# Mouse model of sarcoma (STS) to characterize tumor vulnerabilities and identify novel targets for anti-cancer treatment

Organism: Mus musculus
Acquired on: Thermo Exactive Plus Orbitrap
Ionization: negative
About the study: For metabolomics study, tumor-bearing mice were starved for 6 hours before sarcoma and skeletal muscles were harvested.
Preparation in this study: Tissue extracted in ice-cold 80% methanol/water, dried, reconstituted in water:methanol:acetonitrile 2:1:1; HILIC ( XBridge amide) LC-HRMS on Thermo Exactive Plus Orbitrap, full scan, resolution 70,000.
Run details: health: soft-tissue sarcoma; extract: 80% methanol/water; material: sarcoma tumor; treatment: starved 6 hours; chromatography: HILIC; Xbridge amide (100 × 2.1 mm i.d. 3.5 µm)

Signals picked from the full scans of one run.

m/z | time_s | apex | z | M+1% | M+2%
141.017 | 86 | 1.1e6 | - | - | -
172.991 | 87 | 1.0e7 | 1 | 10 | 7
201.023 | 89 | 1.8e6 | 1 | 10 | 5
188.986 | 89 | 1.0e6 | 1 | 8 | 6
325.184 | 90 | 5.3e7 | 1 | 19 | 4
311.169 | 90 | 4.8e7 | 1 | 19 | 4
339.200 | 90 | 2.4e7 | 1 | 21 | 4
297.153 | 90 | 1.6e7 | 1 | 17 | 4
172.991 | 90 | 1.5e7 | 1 | 6 | 4
187.007 | 90 | 9.8e6 | 1 | 8 | 4
183.010 | 90 | 8.6e5 | 1 | 10 | 3
323.169 | 90 | 6.8e5 | 1 | 16 | 48
265.148 | 90 | 5.3e5 | 1 | 12 | 3
353.215 | 90 | 5.3e5 | 1 | 25 | -
248.080 | 90 | 4.3e5 | 2 | 31 | -
73.029 | 92 | 5.6e5 | - | - | -
309.153 | 92 | 4.6e5 | 1 | 20 | 74
93.035 | 92 | 4.3e5 | 1 | 6 | -
212.002 | 93 | 5.0e6 | 1 | 8 | 5
146.908 | 99 | 4.7e5 | 1 | 2 | 45
327.233 | 100 | 1.3e7 | 1 | 24 | 2
254.982 | 100 | 4.2e5 | - | - | -
303.233 | 102 | 2.3e7 | 1 | 22 | 2
277.218 | 102 | 6.5e6 | 1 | 20 | 6
301.217 | 102 | 2.6e6 | 1 | 21 | -
82.954 | 102 | 9.6e5 | - | - | -
223.170 | 102 | 6.2e5 | 1 | 15 | -
241.181 | 102 | 4.5e5 | 1 | 20 | -
239.165 | 102 | 4.4e5 | 1 | 13 | -
319.228 | 102 | 4.2e5 | 1 | 24 | -
279.233 | 103 | 6.8e7 | 1 | 20 | 2
253.217 | 103 | 1.8e7 | 1 | 17 | 4
227.202 | 103 | 9.9e6 | 1 | 15 | 1
329.249 | 103 | 3.3e6 | 1 | 23 | 3
295.228 | 103 | 3.2e6 | 1 | 19 | 1
225.186 | 103 | 1.5e6 | 1 | 14 | -
297.244 | 103 | 1.1e6 | 1 | 20 | -
251.202 | 103 | 9.0e5 | 1 | 19 | -
293.176 | 103 | 7.3e5 | 1 | 21 | -
293.212 | 103 | 7.3e5 | 1 | 21 | -
